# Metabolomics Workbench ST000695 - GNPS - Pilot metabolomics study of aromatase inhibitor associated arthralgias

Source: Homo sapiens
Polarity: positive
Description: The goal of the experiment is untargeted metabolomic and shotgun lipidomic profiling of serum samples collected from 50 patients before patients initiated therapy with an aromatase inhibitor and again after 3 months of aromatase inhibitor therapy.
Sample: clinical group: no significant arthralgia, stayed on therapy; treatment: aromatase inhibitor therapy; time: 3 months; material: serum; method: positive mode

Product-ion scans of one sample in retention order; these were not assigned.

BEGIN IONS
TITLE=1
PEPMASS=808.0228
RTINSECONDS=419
184.073 51
185.076 5
786.596 78
787.599 100
788.600 36
END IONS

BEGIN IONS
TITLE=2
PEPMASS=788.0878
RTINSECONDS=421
125.000 4
184.072 100
185.076 23
END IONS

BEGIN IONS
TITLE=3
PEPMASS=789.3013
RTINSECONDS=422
184.073 100
185.076 32
186.077 20
774.596 10
786.596 12
787.069 4
END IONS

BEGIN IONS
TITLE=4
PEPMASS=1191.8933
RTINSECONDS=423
184.073 9
786.597 100
787.598 55
788.602 6
808.578 3
809.578 4
810.595 45
811.597 27
1191.879 4
END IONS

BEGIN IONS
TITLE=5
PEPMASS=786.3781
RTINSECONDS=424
86.098 4
125.000 9
184.072 100
184.849 3
184.961 6
185.068 3
502.325 3
524.367 8
603.529 3
784.072 25
END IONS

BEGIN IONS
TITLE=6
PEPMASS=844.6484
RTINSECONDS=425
184.073 11
786.596 100
844.647 16
END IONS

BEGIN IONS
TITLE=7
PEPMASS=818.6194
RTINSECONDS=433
184.073 72
635.537 3
759.526 19
760.581 100
812.612 7
END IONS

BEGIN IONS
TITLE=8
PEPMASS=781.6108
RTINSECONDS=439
184.073 2
598.551 12
640.569 3
722.540 23
781.613 100
END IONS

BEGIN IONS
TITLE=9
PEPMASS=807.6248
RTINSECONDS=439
184.073 10
185.077 1
624.566 10
748.558 16
749.611 2
762.598 3
763.609 1
785.648 2
786.589 1
807.622 100
END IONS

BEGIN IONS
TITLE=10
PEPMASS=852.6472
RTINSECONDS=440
184.074 13
794.602 100
852.646 36
END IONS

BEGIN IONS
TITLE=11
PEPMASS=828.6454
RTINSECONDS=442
184.074 32
385.273 9
444.326 6
687.560 4
769.489 9
770.601 100
772.590 3
END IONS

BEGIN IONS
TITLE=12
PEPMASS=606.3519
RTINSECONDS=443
223.051 39
224.054 20
271.204 27
272.208 33
279.114 100
280.117 84
335.175 51
336.178 68
494.190 17
550.251 26
END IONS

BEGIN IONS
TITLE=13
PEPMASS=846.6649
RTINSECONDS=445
184.072 13
788.609 100
END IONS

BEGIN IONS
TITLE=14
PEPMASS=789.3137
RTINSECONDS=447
125.000 3
184.073 100
185.076 23
787.074 7
END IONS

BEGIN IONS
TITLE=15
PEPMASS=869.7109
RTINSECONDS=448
184.072 16
811.592 7
811.661 100
869.710 14
END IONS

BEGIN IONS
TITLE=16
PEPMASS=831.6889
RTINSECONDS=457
184.073 31
773.647 73
831.690 100
END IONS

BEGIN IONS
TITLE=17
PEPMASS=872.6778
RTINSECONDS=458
184.073 10
814.628 100
END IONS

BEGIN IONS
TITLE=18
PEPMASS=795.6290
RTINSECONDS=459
184.072 4
612.568 10
736.558 21
795.627 100
END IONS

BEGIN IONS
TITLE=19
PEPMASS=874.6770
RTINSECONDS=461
184.073 67
265.252 4
359.257 3
405.259 6
417.369 4
423.271 5
441.282 40
557.381 6
815.633 13
816.632 100
END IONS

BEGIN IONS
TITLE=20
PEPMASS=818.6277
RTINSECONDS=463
184.073 14
759.527 8
760.577 84
818.618 100
END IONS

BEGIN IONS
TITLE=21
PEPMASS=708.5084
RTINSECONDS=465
439.199 5
495.264 19
551.317 16
551.338 9
607.387 38
663.448 79
667.238 30
708.506 100
END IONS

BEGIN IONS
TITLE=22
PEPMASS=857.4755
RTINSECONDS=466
184.073 15
195.035 11
799.661 100
857.481 20
END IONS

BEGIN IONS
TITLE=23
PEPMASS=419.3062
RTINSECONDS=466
71.085 4
149.025 23
275.162 11
342.310 5
410.317 15
419.312 100
END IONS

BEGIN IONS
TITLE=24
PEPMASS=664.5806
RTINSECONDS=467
440.191 19
495.262 64
496.261 65
551.333 20
552.333 62
607.391 63
608.381 83
608.421 20
647.533 25
664.581 100
END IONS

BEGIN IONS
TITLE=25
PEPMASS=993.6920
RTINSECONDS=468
184.072 16
798.639 3
799.662 100
933.596 5
933.642 7
993.686 36
END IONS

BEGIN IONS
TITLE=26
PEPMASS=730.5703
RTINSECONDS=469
294.312 2
307.299 4
339.288 41
392.288 19
462.292 3
589.552 14
730.566 100
END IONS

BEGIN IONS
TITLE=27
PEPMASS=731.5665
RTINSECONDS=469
184.072 11
294.324 3
307.293 3
339.287 25
340.293 32
392.290 19
393.297 20
463.295 2
590.551 17
731.575 100
END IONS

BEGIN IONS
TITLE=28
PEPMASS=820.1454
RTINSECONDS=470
184.073 11
587.593 3
604.606 3
612.592 3
613.597 3
761.601 4
762.599 8
788.659 3
790.620 5
820.145 100
END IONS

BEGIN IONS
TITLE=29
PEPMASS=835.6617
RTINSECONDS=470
652.594 12
776.585 23
835.659 100
END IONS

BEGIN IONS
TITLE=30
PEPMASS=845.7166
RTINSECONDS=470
184.073 19
787.663 100
845.712 15
END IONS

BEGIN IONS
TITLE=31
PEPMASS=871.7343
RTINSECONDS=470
184.073 16
813.676 100
871.729 14
END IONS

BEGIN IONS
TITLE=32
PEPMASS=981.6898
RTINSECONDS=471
184.073 14
787.663 100
981.687 19
END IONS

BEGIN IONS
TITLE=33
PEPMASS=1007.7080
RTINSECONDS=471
184.073 13
813.677 100
1007.698 22
END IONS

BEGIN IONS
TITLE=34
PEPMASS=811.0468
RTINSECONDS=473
184.073 29
264.267 14
612.605 6
626.580 10
627.585 58
630.614 21
750.577 10
751.576 100
792.666 41
END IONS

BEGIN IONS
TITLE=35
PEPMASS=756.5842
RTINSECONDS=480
184.072 7
322.349 1
335.324 1
337.273 24
339.290 2
420.321 14
460.272 2
615.571 10
756.580 100
END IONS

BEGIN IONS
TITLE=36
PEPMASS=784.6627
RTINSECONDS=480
184.072 31
236.236 6
264.267 19
586.588 13
604.597 49
622.606 6
643.595 4
766.649 100
784.652 46
END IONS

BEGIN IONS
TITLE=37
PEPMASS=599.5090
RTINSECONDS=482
59.064 23
325.272 1
564.508 19
564.533 2
599.514 100
END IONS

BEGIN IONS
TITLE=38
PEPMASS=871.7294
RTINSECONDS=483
184.073 20
813.679 100
871.728 13
END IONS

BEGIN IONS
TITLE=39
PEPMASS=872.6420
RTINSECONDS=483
184.073 14
689.583 4
813.572 21
813.670 5
814.683 99
872.640 100
END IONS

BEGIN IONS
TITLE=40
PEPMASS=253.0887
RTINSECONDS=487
59.064 40
116.968 54
134.978 5
195.036 100
253.089 10
END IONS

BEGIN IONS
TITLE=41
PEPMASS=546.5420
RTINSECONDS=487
89.062 6
121.100 2
133.083 11
151.096 37
151.122 3
333.292 2
347.311 8
427.308 4
529.364 7
546.539 100
END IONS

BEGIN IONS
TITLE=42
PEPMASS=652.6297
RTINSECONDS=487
355.283 35
379.281 21
381.301 18
407.317 64
547.464 50
575.502 11
617.539 14
617.618 11
634.604 9
652.623 100
END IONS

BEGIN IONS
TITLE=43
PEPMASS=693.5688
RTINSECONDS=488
59.063 51
321.208 10
630.613 75
633.465 100
676.583 39
END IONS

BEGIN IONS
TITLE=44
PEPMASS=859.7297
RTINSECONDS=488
184.073 17
801.680 100
859.736 16
END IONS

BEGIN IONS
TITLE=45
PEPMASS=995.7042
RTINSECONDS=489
184.073 13
801.678 100
995.706 20
END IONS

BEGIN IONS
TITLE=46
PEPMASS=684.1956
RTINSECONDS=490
207.033 2
221.086 5
266.997 2
281.049 4
341.018 16
355.069 14
359.025 1
400.985 2
429.087 25
684.199 100
END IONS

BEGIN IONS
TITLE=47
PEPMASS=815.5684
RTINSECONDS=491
184.073 100
185.076 13
186.077 4
195.036 62
797.680 4
815.570 14
END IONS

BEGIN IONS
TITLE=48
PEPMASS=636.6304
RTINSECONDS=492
59.064 14
264.267 9
337.276 11
339.290 13
473.004 3
601.502 10
601.525 13
618.602 21
619.524 4
636.635 100
END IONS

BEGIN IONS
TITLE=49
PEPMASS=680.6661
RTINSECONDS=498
59.063 7
439.210 7
495.263 22
551.329 26
607.386 32
617.598 3
663.450 100
680.660 13
END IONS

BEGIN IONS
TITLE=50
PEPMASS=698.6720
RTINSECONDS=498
59.063 11
369.356 6
425.319 6
551.494 6
591.514 3
640.632 3
663.552 7
680.538 2
681.460 3
698.672 100
END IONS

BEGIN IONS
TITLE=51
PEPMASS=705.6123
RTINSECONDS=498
59.063 85
184.073 53
407.322 48
408.321 90
410.336 35
572.477 24
600.506 100
670.554 45
687.460 36
688.547 66
END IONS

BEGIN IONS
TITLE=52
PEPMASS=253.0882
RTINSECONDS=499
59.063 40
116.968 69
134.979 4
195.036 100
253.091 9
END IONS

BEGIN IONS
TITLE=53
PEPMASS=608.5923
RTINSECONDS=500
224.236 4
236.236 32
250.251 12
254.247 6
264.266 4
560.579 4
572.573 9
590.583 100
608.593 19
END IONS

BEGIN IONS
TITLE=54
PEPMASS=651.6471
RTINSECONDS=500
59.064 6
195.031 7
606.576 3
616.510 1
651.646 100
END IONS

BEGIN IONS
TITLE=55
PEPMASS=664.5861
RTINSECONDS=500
262.251 12
264.267 16
337.271 12
339.287 27
341.300 14
628.605 21
629.547 100
646.611 65
647.556 17
664.579 62
END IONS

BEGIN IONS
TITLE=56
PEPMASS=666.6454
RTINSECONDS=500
59.063 8
264.268 2
311.297 2
337.278 4
369.336 7
407.308 5
561.483 3
631.561 25
648.623 13
666.638 100
END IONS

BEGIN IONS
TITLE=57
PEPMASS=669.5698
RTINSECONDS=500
59.064 16
195.030 6
617.294 3
651.631 5
669.576 100
END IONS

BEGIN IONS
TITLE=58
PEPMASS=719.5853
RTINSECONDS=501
59.062 11
184.072 4
195.034 2
311.299 1
312.300 1
319.178 2
661.520 4
719.591 100
END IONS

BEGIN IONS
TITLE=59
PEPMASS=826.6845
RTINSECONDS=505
184.072 47
654.613 12
768.593 3
778.603 33
779.590 4
815.695 100
816.695 8
END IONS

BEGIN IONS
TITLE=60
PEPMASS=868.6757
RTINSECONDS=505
184.072 20
794.576 2
810.596 59
837.680 4
838.666 5
865.929 4
868.668 100
END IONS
